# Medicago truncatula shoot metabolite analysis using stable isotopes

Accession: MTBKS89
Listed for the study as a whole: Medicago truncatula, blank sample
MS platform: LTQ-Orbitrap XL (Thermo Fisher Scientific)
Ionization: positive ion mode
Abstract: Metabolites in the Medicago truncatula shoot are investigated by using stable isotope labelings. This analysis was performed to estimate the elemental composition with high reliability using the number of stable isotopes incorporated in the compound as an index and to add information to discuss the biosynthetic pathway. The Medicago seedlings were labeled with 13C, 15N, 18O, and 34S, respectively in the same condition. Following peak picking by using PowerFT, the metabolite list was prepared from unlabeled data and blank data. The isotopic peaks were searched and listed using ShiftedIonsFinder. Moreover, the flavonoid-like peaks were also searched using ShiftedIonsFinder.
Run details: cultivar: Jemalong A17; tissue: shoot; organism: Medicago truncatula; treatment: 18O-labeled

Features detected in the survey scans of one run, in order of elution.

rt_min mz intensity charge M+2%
36.59 242.586 1.5e5 2 -
36.59 471.133 1.3e5 1 -
36.59 474.249 1.3e5 1 -
36.59 222.073 1.2e5 2 -
36.59 121.065 1.2e5 - -
36.61 487.245 1.2e5 1 -
36.75 1045.562 1.4e5 1 40
36.75 1057.573 1.3e5 1 45
36.90 102.034 3.3e5 - -
37.13 1157.564 5.7e5 1 -
37.13 600.263 3.0e5 2 -
37.13 1183.554 2.6e5 1 33
37.13 129.064 2.3e5 - -
37.13 1181.550 1.7e5 1 -
37.13 1155.560 1.7e5 1 -
37.13 599.261 1.5e5 2 -
37.13 129.175 1.4e5 - -
37.13 128.841 1.2e5 - -
37.13 549.080 1.1e5 - -
37.21 694.402 3.0e5 1 19
37.21 319.084 2.3e5 1 -
37.21 677.375 1.7e5 1 -
37.21 699.357 1.6e5 1 18
37.21 353.269 1.4e5 1 -
37.21 515.322 1.4e5 1 -
37.21 317.079 1.3e5 1 -
37.21 358.165 1.1e5 2 -
37.25 1121.578 1.6e5 1 40
37.36 387.181 1.8e5 1 -
37.66 951.496 1.3e5 1 47
37.70 927.509 6.4e5 1 -
37.70 925.505 1.9e5 1 -
37.74 605.423 1.6e5 1 91
37.85 364.321 4.5e5 1 -
37.88 257.616 1.4e5 2 -
37.92 330.337 4.6e5 1 -
37.92 457.401 1.1e5 1 -
37.99 333.099 3.9e5 1 -
37.99 331.095 2.4e5 1 -
38.24 346.332 1.2e5 1 -
38.57 476.278 6.4e5 1 5
38.64 133.061 3.0e5 - -
38.82 133.061 3.2e5 - -
38.93 574.333 2.7e5 1 12
39.04 1065.588 1.4e5 1 40
39.04 522.356 1.3e5 1 -
39.36 257.190 1.3e5 1 -
39.40 199.181 1.2e5 1 -
39.43 662.440 5.6e5 1 11
39.47 321.099 6.4e5 1 4
39.47 319.095 3.3e5 1 -
39.50 277.205 2.1e5 1 -
39.54 522.272 1.1e5 1 -
40.04 372.348 1.5e5 1 -
40.28 343.267 3.1e5 1 -
40.28 603.419 1.6e5 1 -
40.32 605.423 3.0e5 1 88
40.32 288.254 1.7e5 1 -
40.32 278.640 1.7e5 2 -
40.32 540.307 1.5e5 1 -
40.35 332.332 1.4e5 1 -
40.43 258.624 1.6e5 2 -
40.43 500.276 1.5e5 1 -
40.43 337.274 1.2e5 1 -
40.84 515.322 2.1e5 1 -
40.88 537.304 6.9e5 1 10
40.88 353.269 6.1e5 1 3
40.88 277.138 3.4e5 2 -
40.91 342.337 1.1e5 - -
41.16 314.342 2.2e5 1 -
41.29 278.248 1.4e5 - -
41.32 440.411 2.1e5 1 -
41.45 532.349 4.9e5 1 11
41.45 537.304 3.1e5 1 9
41.45 369.384 1.6e5 1 -
41.45 277.138 1.3e5 2 -
41.48 353.269 4.5e5 1 -
41.48 515.322 2.2e5 1 9
41.48 779.543 1.7e5 - -
41.51 326.379 5.6e5 1 -
41.78 517.205 1.0e5 1 -
41.81 170.097 6.6e5 1 -
41.84 778.539 3.6e5 - -
41.87 181.123 2.0e5 1 -
41.87 183.127 1.9e5 1 -
42.06 341.251 2.4e5 1 -
42.09 381.244 1.8e5 1 -
42.19 398.762 2.3e5 2 -
42.19 540.427 1.4e5 1 -
42.19 742.530 1.4e5 - -
42.22 585.420 3.2e5 1 -
42.22 351.253 1.1e5 1 -
42.68 741.527 6.0e5 - -
42.68 391.246 1.8e5 1 -
42.68 756.555 1.7e5 - -
42.68 351.253 1.1e5 1 -
42.87 281.157 1.6e5 1 -
42.91 835.534 5.8e5 - -
43.00 772.477 2.3e5 1 102
43.04 400.379 1.7e5 1 -
